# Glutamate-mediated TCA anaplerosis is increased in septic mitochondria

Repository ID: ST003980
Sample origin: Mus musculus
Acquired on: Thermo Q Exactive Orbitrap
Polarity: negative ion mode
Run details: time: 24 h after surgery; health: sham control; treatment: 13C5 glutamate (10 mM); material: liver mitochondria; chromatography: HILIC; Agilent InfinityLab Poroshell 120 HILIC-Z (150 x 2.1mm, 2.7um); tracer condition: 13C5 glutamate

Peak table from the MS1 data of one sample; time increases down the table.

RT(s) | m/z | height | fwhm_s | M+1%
645 | 164.072 | 2.0e5 | 73 | -
645 | 229.070 | 2.8e6 | 43 | 9
646 | 311.073 | 2.7e5 | 44 | -
647 | 119.035 | 6.0e5 | 3 | -
649 | 282.104 | 1.5e6 | 13 | 5
650 | 277.087 | 2.7e6 | 14 | 10
651 | 94.030 | 1.2e6 | 447 | -
651 | 143.021 | 2.6e5 | 250 | -
652 | 223.021 | 2.4e6 | 269 | -
652 | 263.013 | 2.8e5 | 202 | -
654 | 87.009 | 8.4e5 | 283 | -
654 | 119.035 | 7.7e5 | 7 | -
654 | 375.155 | 5.3e5 | 14 | -
655 | 323.126 | 3.0e5 | 9 | -
657 | 118.030 | 4.0e5 | 441 | -
658 | 323.029 | 2.4e6 | 12 | 11
660 | 330.204 | 2.4e5 | 21 | -
661 | 300.194 | 2.6e5 | 18 | 18
663 | 314.127 | 4.8e5 | 14 | -
663 | 331.092 | 3.2e5 | 8 | -
664 | 309.110 | 3.6e6 | 14 | 13
664 | 312.163 | 2.3e5 | 20 | -
664 | 391.114 | 2.6e5 | 14 | 19
665 | 393.163 | 3.0e5 | 19 | -
667 | 229.070 | 1.9e6 | 43 | 10
667 | 311.160 | 1.7e6 | 20 | -
667 | 355.186 | 3.3e5 | 18 | 18
668 | 230.160 | 2.8e6 | 20 | 6
668 | 185.166 | 5.0e5 | 20 | -
669 | 117.056 | 2.1e6 | 46 | -
669 | 119.035 | 6.5e5 | 11 | -
670 | 299.069 | 4.7e5 | 13 | -
670 | 327.118 | 3.8e5 | 13 | 19
670 | 201.125 | 3.6e5 | 14 | -
671 | 285.054 | 8.5e5 | 11 | 10
671 | 230.177 | 5.2e5 | 76 | 14
671 | 199.059 | 3.8e5 | 50 | -
671 | 263.072 | 1.1e6 | 12 | 12
672 | 130.088 | 2.9e5 | 25 | -
674 | 126.905 | 3.4e6 | 17 | -
675 | 270.168 | 2.8e5 | 14 | -
675 | 264.148 | 2.1e6 | 14 | 7
675 | 281.113 | 4.9e5 | 15 | -
676 | 126.905 | 4.0e6 | 5 | -
676 | 337.045 | 7.9e5 | 8 | 11
676 | 215.141 | 1.9e5 | 14 | -
678 | 151.063 | 2.3e6 | 11 | -
678 | 362.052 | 6.5e5 | 9 | 11
678 | 304.131 | 3.1e5 | 17 | -
678 | 341.134 | 2.0e5 | 13 | -
679 | 105.045 | 2.3e5 | 62 | -
680 | 261.129 | 2.5e6 | 21 | -
681 | 360.142 | 2.5e5 | 13 | 17
682 | 119.035 | 5.9e5 | 4 | -
682 | 262.132 | 3.0e5 | 19 | -
682 | 122.061 | 2.2e5 | 290 | -
685 | 260.072 | 2.8e5 | 9 | -
685 | 219.045 | 4.6e5 | 12 | 9
685 | 119.035 | 4.4e5 | 2 | -
688 | 277.084 | 3.9e5 | 8 | 14
688 | 317.076 | 3.1e5 | 9 | 15
689 | 295.094 | 1.1e6 | 9 | 14
689 | 309.110 | 2.2e6 | 13 | 15
689 | 296.185 | 4.2e5 | 79 | -
689 | 331.092 | 4.1e5 | 11 | -
695 | 101.025 | 1.9e6 | 281 | -
695 | 119.035 | 5.3e5 | 11 | -
696 | 126.905 | 3.8e6 | 4 | -
697 | 215.185 | 8.5e5 | 91 | -
698 | 234.135 | 3.6e5 | 95 | -
701 | 370.200 | 2.7e5 | 10 | 20
701 | 264.148 | 3.7e6 | 14 | -
701 | 201.026 | 1.1e6 | 21 | -
701 | 281.113 | 7.6e5 | 14 | 13
701 | 341.134 | 3.2e5 | 14 | 16
702 | 286.130 | 2.8e5 | 14 | -
702 | 363.116 | 2.0e5 | 14 | -
702 | 215.141 | 2.3e5 | 15 | -
703 | 99.009 | 1.6e6 | 14 | 4
703 | 151.063 | 1.3e6 | 2 | -
703 | 110.976 | 1.2e6 | 145 | -
703 | 213.039 | 9.5e5 | 13 | 8
703 | 131.035 | 9.1e5 | 15 | -
703 | 265.151 | 2.3e5 | 13 | -
703 | 119.035 | 4.3e5 | 3 | -
704 | 262.132 | 2.9e5 | 16 | -
708 | 151.063 | 1.4e6 | 3 | -
708 | 119.035 | 4.0e5 | 4 | -
709 | 273.110 | 6.0e5 | 11 | 12
709 | 199.059 | 4.8e5 | 48 | -
711 | 115.921 | 3.3e6 | 22 | -
711 | 151.063 | 1.3e6 | 2 | -
711 | 119.035 | 4.5e5 | 3 | -
712 | 126.905 | 3.8e6 | 12 | -
712 | 116.929 | 3.3e6 | 29 | -
712 | 121.030 | 1.6e6 | 195 | -
712 | 130.944 | 7.5e5 | 22 | -
712 | 100.934 | 7.0e5 | 24 | -
712 | 117.929 | 3.8e5 | 25 | -
714 | 151.063 | 1.2e6 | 4 | -
715 | 119.035 | 4.4e5 | 4 | -
716 | 117.056 | 2.8e6 | 48 | -
716 | 119.035 | 4.5e5 | 17 | -
716 | 99.045 | 3.8e5 | 30 | -
717 | 151.063 | 1.1e6 | 4 | -
724 | 200.166 | 3.2e5 | 42 | -
724 | 137.025 | 2.8e5 | 363 | -
728 | 218.104 | 9.6e5 | 10 | 9
729 | 98.972 | 3.9e5 | 101 | -
731 | 121.030 | 1.7e6 | 9 | -
731 | 129.056 | 1.4e6 | 13 | 5
734 | 115.921 | 3.7e6 | 4 | -
734 | 116.929 | 3.3e6 | 4 | -
735 | 151.063 | 8.2e5 | 5 | -
735 | 119.035 | 4.4e5 | 9 | -
736 | 214.182 | 4.3e6 | 6 | -
737 | 116.921 | 5.3e5 | 32 | 9
737 | 117.929 | 5.0e5 | 29 | -
737 | 113.926 | 2.4e5 | 30 | -
737 | 132.924 | 2.3e5 | 32 | -
737 | 114.934 | 1.9e5 | 31 | -
738 | 116.929 | 4.1e6 | 4 | -
738 | 130.944 | 1.1e6 | 31 | -
738 | 151.063 | 7.9e5 | 3 | -
739 | 428.061 | 7.2e5 | 11 | 15
739 | 693.119 | 2.6e5 | 6 | 22
740 | 360.072 | 5.7e5 | 8 | 13
742 | 300.194 | 3.0e5 | 15 | -
742 | 115.921 | 3.9e6 | 2 | -
743 | 99.926 | 9.2e5 | 34 | -
745 | 151.063 | 6.1e5 | 4 | -
745 | 119.035 | 3.7e5 | 5 | -
745 | 99.045 | 4.3e5 | 37 | -
746 | 100.934 | 9.3e5 | 34 | -
746 | 114.093 | 5.7e5 | 77 | 6
747 | 352.159 | 3.3e5 | 34 | 14
748 | 98.949 | 3.4e5 | 6 | -
754 | 218.140 | 1.2e6 | 205 | -
755 | 151.063 | 5.7e5 | 4 | -
755 | 119.035 | 3.6e5 | 4 | -
757 | 121.030 | 1.9e6 | 76 | -
757 | 158.119 | 8.4e5 | 187 | -
757 | 96.976 | 4.1e5 | 127 | -
758 | 151.063 | 5.3e5 | 6 | -
759 | 233.061 | 4.5e5 | 11 | 11
762 | 280.160 | 5.4e5 | 33 | -
762 | 119.035 | 3.3e5 | 5 | -
764 | 214.182 | 3.4e6 | 10 | -
764 | 267.097 | 4.3e5 | 8 | 10
764 | 227.105 | 2.4e5 | 10 | 11
765 | 245.115 | 6.9e5 | 9 | 9
765 | 259.131 | 6.7e5 | 12 | 11
766 | 415.221 | 2.2e5 | 11 | 21
767 | 119.035 | 3.3e5 | 4 | -
770 | 214.182 | 3.3e6 | 46 | -
770 | 116.929 | 1.4e6 | 29 | -
770 | 94.981 | 3.2e5 | 143 | -
772 | 181.010 | 4.8e5 | 128 | -
774 | 119.035 | 3.8e5 | 8 | -
777 | 138.056 | 1.1e6 | 10 | 8
777 | 151.063 | 4.5e5 | 5 | -
777 | 203.050 | 3.6e5 | 11 | -
778 | 433.259 | 2.8e5 | 20 | -
780 | 173.082 | 5.1e5 | 10 | 10
780 | 164.047 | 3.7e5 | 14 | -
782 | 151.063 | 4.5e5 | 14 | -
783 | 330.204 | 3.7e5 | 15 | 19
785 | 119.035 | 3.5e5 | 7 | -
786 | 154.088 | 7.0e5 | 63 | -
787 | 261.125 | 4.1e5 | 48 | -
787 | 326.210 | 2.6e5 | 10 | 18
788 | 267.097 | 2.7e6 | 10 | 11
788 | 281.113 | 4.5e6 | 11 | 12
788 | 245.115 | 3.7e6 | 10 | 10
788 | 227.104 | 3.3e6 | 10 | 10
788 | 130.088 | 1.1e6 | 11 | 7
788 | 363.116 | 8.2e5 | 12 | 15
788 | 349.100 | 5.1e5 | 11 | 14
788 | 183.114 | 2.6e5 | 10 | -
790 | 241.120 | 8.0e5 | 10 | 11
792 | 89.050 | 2.2e5 | 50 | -
794 | 88.049 | 2.0e6 | 53 | -
794 | 251.052 | 2.3e5 | 39 | -
794 | 297.256 | 1.9e5 | 60 | 19
797 | 151.063 | 4.3e5 | 6 | -
799 | 213.079 | 6.7e5 | 111 | 6
800 | 119.035 | 2.8e5 | 5 | -
800 | 113.022 | 7.2e5 | 123 | -
801 | 169.049 | 1.8e6 | 41 | 7
801 | 99.007 | 2.7e5 | 123 | -
803 | 87.047 | 4.5e5 | 7 | -
803 | 246.982 | 3.1e5 | 128 | -
804 | 151.063 | 4.2e5 | 4 | -
804 | 228.198 | 7.9e5 | 47 | 17
804 | 121.033 | 6.4e5 | 2 | -
804 | 277.087 | 2.6e5 | 9 | 14
806 | 273.147 | 1.5e6 | 10 | -
807 | 329.087 | 1.9e5 | 8 | -
807 | 151.063 | 4.4e5 | 4 | -
808 | 117.020 | 3.3e6 | 4 | 10
808 | 175.098 | 2.7e5 | 50 | -
809 | 307.105 | 1.1e6 | 8 | -
809 | 284.120 | 4.1e5 | 8 | -
809 | 112.986 | 8.8e5 | 6 | -
809 | 270.104 | 5.9e5 | 8 | -
809 | 445.083 | 4.6e5 | 6 | 18
809 | 76.040 | 3.6e5 | 9 | -
809 | 120.030 | 3.2e5 | 8 | -
809 | 119.035 | 3.2e5 | 3 | -
810 | 96.960 | 1.4e6 | 53 | -
810 | 133.052 | 2.4e5 | 5 | -
810 | 709.229 | 2.0e5 | 5 | -
810 | 401.108 | 2.0e5 | 2 | -
810 | 423.101 | 3.6e6 | 10 | 17
810 | 189.065 | 1.3e6 | 3 | -
810 | 825.222 | 4.8e5 | 10 | -
810 | 687.247 | 4.0e5 | 6 | 13
812 | 117.020 | 2.6e6 | 11 | -
812 | 145.087 | 9.9e5 | 23 | -
813 | 121.030 | 1.1e6 | 3 | -
813 | 401.108 | 3.4e5 | 3 | -
813 | 119.035 | 3.1e5 | 7 | -
813 | 87.046 | 3.0e5 | 12 | -
813 | 357.128 | 2.2e5 | 18 | 24
814 | 127.015 | 9.9e5 | 6 | -
814 | 380.126 | 2.4e5 | 3 | -
814 | 87.009 | 4.5e5 | 3 | -
815 | 145.087 | 1.1e6 | 3 | -
815 | 803.241 | 1.1e6 | 22 | 36
815 | 141.017 | 4.3e6 | 6 | -
815 | 112.986 | 1.2e6 | 5 | -
815 | 117.019 | 3.3e5 | 9 | -
816 | 261.074 | 2.1e6 | 4 | -
817 | 401.131 | 2.1e5 | 35 | -
817 | 189.065 | 3.4e6 | 7 | 16
817 | 112.986 | 1.3e6 | 2 | -
817 | 121.030 | 1.1e6 | 10 | -
817 | 105.038 | 7.4e5 | 6 | -
817 | 401.108 | 4.2e5 | 10 | -
818 | 262.077 | 3.0e5 | 16 | -
818 | 213.079 | 5.8e5 | 6 | -
819 | 112.986 | 1.2e6 | 8 | -
819 | 307.131 | 2.8e5 | 16 | 21
819 | 189.065 | 2.8e6 | 2 | -
819 | 101.025 | 8.5e5 | 3 | -
819 | 87.009 | 4.2e5 | 6 | -
820 | 122.025 | 9.1e5 | 3 | -
820 | 105.038 | 7.1e5 | 9 | -
821 | 158.083 | 1.9e5 | 7 | -
821 | 261.074 | 2.7e6 | 13 | -
821 | 781.259 | 2.2e6 | 16 | 34
821 | 291.157 | 8.2e5 | 14 | -
821 | 381.298 | 3.9e5 | 9 | -
821 | 376.993 | 3.6e5 | 5 | -
821 | 145.075 | 2.5e5 | 5 | -
821 | 94.911 | 1.9e5 | 10 | -
822 | 275.126 | 1.1e6 | 12 | 12
822 | 321.131 | 1.1e6 | 20 | -
822 | 477.105 | 6.4e5 | 14 | 22
822 | 167.070 | 4.7e5 | 6 | 18
822 | 335.147 | 2.3e6 | 13 | 16
822 | 759.278 | 1.3e6 | 7 | 32
822 | 361.126 | 7.7e5 | 11 | 20
822 | 380.150 | 3.3e5 | 9 | -
822 | 202.109 | 2.8e5 | 11 | -
822 | 229.047 | 2.3e5 | 14 | -
823 | 94.786 | 1.1e6 | 11 | -
823 | 231.136 | 9.4e5 | 13 | 10
823 | 289.141 | 4.9e5 | 12 | 19
823 | 376.996 | 4.0e5 | 9 | -
823 | 114.056 | 3.4e5 | 3 | -
823 | 246.099 | 3.0e5 | 11 | -
823 | 202.072 | 1.9e5 | 9 | -
823 | 89.025 | 8.7e5 | 7 | -
823 | 245.151 | 5.3e5 | 11 | -
823 | 247.058 | 4.1e5 | 14 | 12
823 | 381.295 | 3.7e5 | 7 | -
824 | 94.030 | 8.3e5 | 4 | -
824 | 379.098 | 2.7e5 | 3 | -
824 | 277.141 | 1.9e5 | 12 | -
825 | 141.017 | 2.1e6 | 3 | -
825 | 159.103 | 9.0e5 | 2 | -
825 | 379.160 | 3.1e5 | 17 | -
826 | 313.139 | 3.1e5 | 22 | -
826 | 280.106 | 2.9e5 | 9 | -
826 | 99.009 | 2.3e5 | 3 | -
827 | 275.089 | 2.6e6 | 13 | 12
827 | 243.063 | 1.5e6 | 8 | 10
827 | 113.036 | 2.3e5 | 12 | -
827 | 663.199 | 1.9e5 | 9 | 19
828 | 228.197 | 8.7e5 | 4 | -
828 | 189.566 | 7.5e5 | 5 | -
828 | 417.093 | 7.5e5 | 24 | 16
829 | 499.087 | 4.2e5 | 22 | -
829 | 402.116 | 2.7e5 | 24 | -
829 | 151.063 | 2.3e5 | 6 | -
830 | 825.222 | 4.3e5 | 11 | -
831 | 283.056 | 2.6e5 | 9 | 14
832 | 423.101 | 3.9e6 | 19 | 15
832 | 214.182 | 2.7e6 | 15 | -
832 | 112.986 | 1.6e6 | 18 | -
832 | 89.025 | 1.2e6 | 236 | -
833 | 445.083 | 5.9e5 | 19 | 17
833 | 135.012 | 2.7e5 | 7 | -
835 | 151.063 | 3.4e5 | 12 | -
835 | 423.163 | 3.3e5 | 11 | -
835 | 119.035 | 2.9e5 | 6 | -
835 | 214.182 | 2.9e6 | 6 | -
835 | 114.056 | 3.0e5 | 231 | -
835 | 143.072 | 3.0e5 | 163 | -
839 | 214.182 | 2.7e6 | 6 | -
839 | 164.889 | 2.8e5 | 25 | -
839 | 127.040 | 2.2e5 | 25 | -
839 | 421.077 | 2.0e5 | 13 | -
840 | 189.009 | 2.1e5 | 21 | -
840 | 299.007 | 1.9e5 | 36 | -
840 | 439.066 | 1.3e6 | 12 | 16
840 | 521.069 | 3.5e5 | 19 | -
840 | 819.205 | 2.7e5 | 15 | 30
840 | 841.187 | 2.3e5 | 12 | 34
842 | 119.035 | 2.8e5 | 8 | -
842 | 145.087 | 1.7e6 | 31 | -
842 | 217.004 | 1.5e6 | 21 | -
842 | 121.030 | 1.1e6 | 181 | -
842 | 272.058 | 2.3e5 | 9 | -
842 | 113.025 | 2.1e5 | 260 | -
843 | 142.051 | 2.5e5 | 15 | -
844 | 191.057 | 2.3e5 | 4 | -
845 | 228.198 | 1.1e6 | 39 | -
847 | 433.057 | 9.7e5 | 14 | -
847 | 139.007 | 3.4e5 | 11 | -
847 | 227.091 | 2.4e5 | 28 | -
847 | 473.165 | 2.1e5 | 10 | -
847 | 96.960 | 3.6e6 | 19 | -
847 | 432.060 | 4.9e5 | 11 | 13
847 | 94.981 | 2.8e5 | 162 | -
847 | 119.035 | 2.6e5 | 5 | -
848 | 133.015 | 3.4e6 | 4 | -
851 | 96.960 | 4.0e6 | 4 | -
851 | 137.028 | 1.9e6 | 9 | -
851 | 131.035 | 5.9e5 | 33 | 5
851 | 169.049 | 5.8e5 | 66 | -
851 | 115.004 | 3.9e5 | 11 | -
851 | 151.063 | 3.6e5 | 7 | -
851 | 129.020 | 3.3e5 | 33 | -
852 | 223.021 | 1.7e6 | 184 | 7
853 | 151.063 | 3.2e5 | 9 | -
853 | 263.013 | 2.8e5 | 184 | -
854 | 94.030 | 1.3e6 | 238 | -
854 | 122.025 | 1.3e6 | 477 | -
854 | 146.025 | 7.1e5 | 459 | -
854 | 163.004 | 2.3e5 | 8 | -
855 | 147.030 | 5.0e5 | 18 | -
856 | 103.040 | 4.3e6 | 3 | -
856 | 96.960 | 3.9e6 | 3 | -
856 | 280.103 | 4.6e5 | 12 | 6
857 | 152.047 | 3.8e5 | 9 | -
859 | 279.100 | 3.1e6 | 11 | -
864 | 214.182 | 2.9e6 | 19 | -
864 | 181.010 | 5.9e5 | 163 | -
865 | 185.044 | 8.5e5 | 185 | -
865 | 305.024 | 5.6e5 | 183 | -
865 | 156.991 | 2.0e5 | 195 | -
865 | 127.015 | 1.2e6 | 231 | -
865 | 127.002 | 9.1e5 | 198 | -
865 | 139.007 | 4.4e5 | 14 | -
865 | 99.007 | 3.8e5 | 184 | -
865 | 119.035 | 3.2e5 | 12 | -
866 | 75.009 | 1.2e6 | 238 | -
866 | 161.082 | 4.1e5 | 21 | -
866 | 161.046 | 2.8e5 | 185 | -
869 | 587.032 | 2.6e5 | 9 | 20
869 | 307.131 | 2.3e5 | 11 | 18
870 | 293.115 | 3.5e6 | 9 | 15
870 | 315.097 | 8.8e5 | 9 | -
870 | 565.050 | 8.2e5 | 10 | 20
870 | 119.035 | 2.8e5 | 7 | -
871 | 164.072 | 2.4e5 | 12 | -
871 | 261.089 | 6.6e5 | 9 | 13
871 | 301.082 | 6.0e5 | 9 | 14
872 | 151.063 | 3.1e5 | 17 | -
873 | 346.057 | 4.4e5 | 9 | 11
873 | 292.043 | 2.4e5 | 8 | -
873 | 170.046 | 2.3e5 | 9 | -
874 | 294.155 | 1.0e6 | 11 | 6
874 | 315.134 | 6.7e5 | 11 | 16
874 | 193.074 | 1.3e6 | 9 | -
874 | 128.036 | 9.4e5 | 10 | 6
874 | 210.039 | 9.2e5 | 8 | 7
874 | 144.067 | 6.2e5 | 12 | 8
874 | 318.111 | 3.8e5 | 9 | 16
874 | 119.035 | 3.2e5 | 5 | -
874 | 133.052 | 2.4e5 | 13 | -
875 | 302.152 | 7.1e5 | 12 | 18
875 | 606.076 | 6.8e5 | 8 | 20
875 | 375.155 | 5.7e5 | 11 | 18
877 | 214.182 | 2.7e6 | 9 | -
879 | 145.051 | 8.5e5 | 17 | 7
879 | 167.033 | 4.5e5 | 15 | -
881 | 166.997 | 3.2e5 | 7 | -
